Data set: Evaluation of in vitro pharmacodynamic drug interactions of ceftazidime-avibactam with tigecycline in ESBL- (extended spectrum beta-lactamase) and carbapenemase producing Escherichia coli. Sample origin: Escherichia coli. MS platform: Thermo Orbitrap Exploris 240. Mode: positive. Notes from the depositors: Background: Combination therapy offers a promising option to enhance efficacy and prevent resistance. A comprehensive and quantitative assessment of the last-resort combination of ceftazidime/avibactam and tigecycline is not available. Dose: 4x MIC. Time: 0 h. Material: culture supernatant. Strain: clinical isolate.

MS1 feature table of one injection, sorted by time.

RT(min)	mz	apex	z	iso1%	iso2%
1.65	279.1317	8.4e5	-	-	-
1.65	341.1703	8.3e5	-	-	-
1.65	603.3950	8.1e5	-	-	-
1.65	598.3802	5.7e5	-	-	-
1.66	257.1493	4.0e6	-	-	-
1.66	358.2332	2.6e6	-	-	-
1.66	329.2067	2.1e6	-	-	-
1.66	589.3793	1.3e6	-	-	-
1.66	169.0969	7.3e5	-	-	-
1.66	140.0704	6.6e5	-	-	-
1.66	297.1805	6.2e5	-	-	-
1.66	501.2915	6.1e5	-	-	-
1.68	215.1388	6.6e6	1	11	-
1.68	343.1861	6.3e6	-	-	-
1.68	355.1648	6.2e6	-	-	-
1.68	291.1335	4.9e6	-	-	-
1.68	552.3384	4.8e6	-	-	-
1.68	315.1911	4.1e6	-	-	-
1.68	414.2595	3.6e6	-	-	-
1.68	338.2070	3.5e6	-	-	-
1.68	305.1488	3.5e6	-	-	-
1.68	345.2017	3.2e6	-	-	-
1.68	400.2439	2.8e6	-	-	-
1.68	158.1173	2.7e6	-	-	-
1.68	312.1914	2.6e6	-	-	-
1.68	416.2388	2.6e6	-	-	-
1.68	293.1489	2.6e6	-	-	-
1.68	377.1702	2.6e6	-	-	-
1.68	301.1755	2.5e6	-	-	-
1.68	402.2232	2.4e6	1	30	45
1.68	313.1754	2.1e6	-	-	-
1.68	420.2489	2.1e6	-	-	-
1.68	349.1755	2.0e6	-	-	-
1.68	372.2125	1.9e6	-	-	-
1.68	363.1910	1.7e6	-	-	-
1.68	402.2381	1.7e6	-	-	-
1.68	411.2598	1.7e6	-	-	-
1.68	325.1754	1.7e6	-	-	-
1.68	208.0965	1.7e6	-	-	-
1.68	137.1071	1.6e6	-	-	-
1.68	442.2545	1.6e6	-	-	-
1.68	329.1703	1.4e6	-	-	-
1.68	425.2754	1.4e6	-	-	-
1.68	406.2334	1.3e6	-	-	-
1.68	323.1598	1.3e6	-	-	-
1.68	172.0966	1.3e6	-	-	-
1.68	228.1228	1.3e6	-	-	-
1.68	385.2442	1.3e6	-	-	-
1.68	686.4020	1.2e6	-	-	-
1.68	372.1917	1.2e6	-	-	-
1.68	308.1601	1.1e6	-	-	-
1.68	214.1072	1.1e6	-	-	-
1.68	212.0915	1.1e6	-	-	-
1.68	453.2703	1.0e6	-	-	-
1.68	245.1282	1.0e6	-	-	-
1.68	378.2015	1.0e6	-	-	-
1.68	285.1805	9.7e5	-	-	-
1.68	450.2229	9.5e5	-	-	-
1.68	254.1497	9.3e5	-	-	-
1.68	327.1911	9.2e5	-	-	-
1.68	398.2283	9.0e5	-	-	-
1.68	182.0809	8.3e5	-	-	-
1.68	129.1020	8.1e5	-	-	-
1.68	368.2176	7.7e5	-	-	-
1.68	464.2385	7.2e5	-	-	-
1.68	478.2538	6.9e5	-	-	-
1.68	418.1978	6.9e5	-	-	-
1.68	441.2702	6.4e5	-	-	-
1.68	297.1442	5.8e5	-	-	-
1.68	195.1489	5.5e5	-	-	-
1.68	185.1282	5.4e5	-	-	-
1.69	197.1282	6.5e6	1	10	-
1.69	324.1914	6.2e6	-	-	-
1.69	247.1109	6.1e6	-	-	-
1.69	225.1232	5.5e6	-	-	-
1.69	390.2019	5.3e6	-	-	-
1.69	72.0806	5.2e6	-	-	-
1.69	295.1107	5.0e6	-	-	-
1.69	620.3642	4.6e6	1	38	-
1.69	328.1863	4.6e6	-	-	-
1.69	424.2438	4.3e6	-	-	-
1.69	211.1075	3.7e6	-	-	-
1.69	438.2595	3.6e6	-	-	-
1.69	123.0551	3.6e6	-	-	-
1.69	201.1231	3.4e6	-	-	-
1.69	150.0581	3.0e6	-	-	-
1.69	183.1126	3.0e6	-	-	-
1.69	298.1182	2.8e6	-	-	-
1.69	468.2335	2.8e6	-	-	-
1.69	261.0901	2.5e6	-	-	-
1.69	290.1131	2.5e6	-	-	-
1.69	572.3645	2.5e6	1	33	-
1.69	669.4171	2.2e6	-	-	-
1.69	326.1706	2.1e6	-	-	-
1.69	277.1543	2.1e6	-	-	-
1.69	600.3955	1.9e6	1	34	-
1.69	413.2390	1.8e6	-	-	-
1.69	570.3489	1.8e6	-	-	-
1.69	408.2124	1.7e6	-	-	-
1.69	365.1701	1.7e6	-	-	-
1.69	228.1340	1.6e6	-	-	-
1.69	782.5011	1.6e6	-	-	-
1.69	581.3169	1.6e6	-	-	-
1.69	242.1497	1.5e6	-	-	-
1.69	367.1859	1.4e6	-	-	-
1.69	371.2285	1.4e6	-	-	-
1.69	685.4482	1.4e6	-	-	-
1.69	235.1074	1.2e6	-	-	-
1.69	380.1577	1.2e6	-	-	-
1.69	618.3512	1.2e6	-	-	-
1.69	310.2121	1.1e6	-	-	-
1.69	657.4172	1.1e6	-	-	-
1.69	231.1125	1.0e6	-	-	-
1.69	187.1075	1.0e6	-	-	-
1.69	287.1599	1.0e6	-	-	-
1.69	167.0813	9.2e5	-	-	-
1.69	412.2436	8.9e5	-	-	-
1.69	337.2230	8.7e5	-	-	-
1.69	323.2074	8.6e5	-	-	-
1.69	443.2494	7.7e5	-	-	-
1.69	471.2810	7.3e5	-	-	-
1.69	299.1600	7.2e5	-	-	-
1.69	233.0951	7.1e5	-	-	-
1.69	323.1960	7.1e5	-	-	-
1.69	587.3642	6.9e5	-	-	-
1.69	314.1708	5.9e5	-	-	-
1.69	285.1442	5.8e5	-	-	-
1.69	606.3490	5.6e5	-	-	-
1.71	443.3225	2.3e6	1	21	-
1.71	229.1180	2.1e6	-	-	-
1.71	683.4315	2.1e6	-	-	-
1.71	455.3221	2.0e6	-	-	-
1.71	126.0547	1.6e6	-	-	-
1.71	60.0442	1.4e6	-	-	-
1.71	482.2964	1.3e6	-	-	-
1.71	249.1595	9.0e5	-	-	-
1.71	150.0911	8.3e5	-	-	-
1.71	634.3800	6.1e5	-	-	-
1.72	329.2259	6.7e6	-	-	-
1.72	185.0919	5.4e6	-	-	-
1.72	552.3748	1.8e6	1	33	-
1.72	130.0496	1.3e6	-	-	-
1.72	169.1333	7.7e5	-	-	-
1.72	228.4164	6.9e5	-	-	-
1.72	423.2597	5.5e5	-	-	-
1.74	406.1968	4.4e6	1	25	-
1.74	227.1024	3.8e6	1	12	-
1.74	209.0918	2.5e6	-	-	-
1.74	171.1490	1.6e6	-	-	-
1.74	245.1772	1.1e6	-	-	-
1.74	303.1546	7.7e5	-	-	-
1.74	785.5561	6.1e5	-	-	-
1.75	382.1394	3.9e6	1	22	-
1.75	369.1652	1.8e6	1	22	-
1.75	364.1287	1.1e6	-	-	-
1.75	650.3746	8.8e5	1	35	-
1.75	226.1185	6.6e5	-	-	-
1.75	626.3173	6.1e5	-	-	-
1.75	263.1498	5.5e5	-	-	-
1.75	497.2713	5.2e5	-	-	-
1.77	881.6051	1.2e6	1	54	-
1.77	220.1178	1.2e6	-	-	-
1.77	246.1826	9.1e5	-	-	-
1.77	573.3483	6.6e5	-	-	-
1.78	245.1786	9.3e5	-	-	-
1.78	351.1546	7.9e5	-	-	-
1.80	629.3743	2.8e6	1	31	-
1.80	510.3278	1.7e6	-	-	-
1.80	192.1017	1.1e6	-	-	-
1.80	615.3586	1.0e6	-	-	-
1.80	516.3385	8.8e5	-	-	-
1.80	341.2068	6.4e5	-	-	-
1.80	156.1129	6.3e5	-	-	-
1.80	87.0996	5.7e5	-	-	-
1.81	768.5214	1.8e6	1	47	-
1.81	604.3365	1.8e6	1	32	-
1.81	120.0806	1.7e6	-	-	-
1.81	560.4007	1.2e6	1	28	-
1.81	245.1940	1.1e6	-	-	-
1.81	655.4376	8.8e5	-	-	-
1.81	176.0915	8.7e5	-	-	-
1.81	247.1926	8.6e5	-	-	-
1.81	158.0810	7.5e5	-	-	-
1.81	483.2597	6.5e5	-	-	-
1.83	88.1119	6.7e6	-	-	-
1.83	360.1583	4.4e6	1	23	-
1.83	227.0813	1.7e6	-	-	-
1.83	245.1747	6.0e5	-	-	-
1.83	175.1075	5.5e5	-	-	-
1.84	272.1601	2.7e6	1	12	-
1.84	419.1808	2.2e6	1	21	-
1.84	122.0729	1.5e6	-	-	-
1.84	167.1176	1.2e6	-	-	-
1.84	663.3582	1.1e6	1	36	-
1.84	602.2845	8.8e5	-	-	-
1.84	179.1177	8.6e5	-	-	-
1.84	511.3312	5.9e5	-	-	-
1.84	631.4378	5.6e5	-	-	-
1.86	489.2732	1.6e6	-	-	-
1.86	459.2596	1.3e6	-	-	-
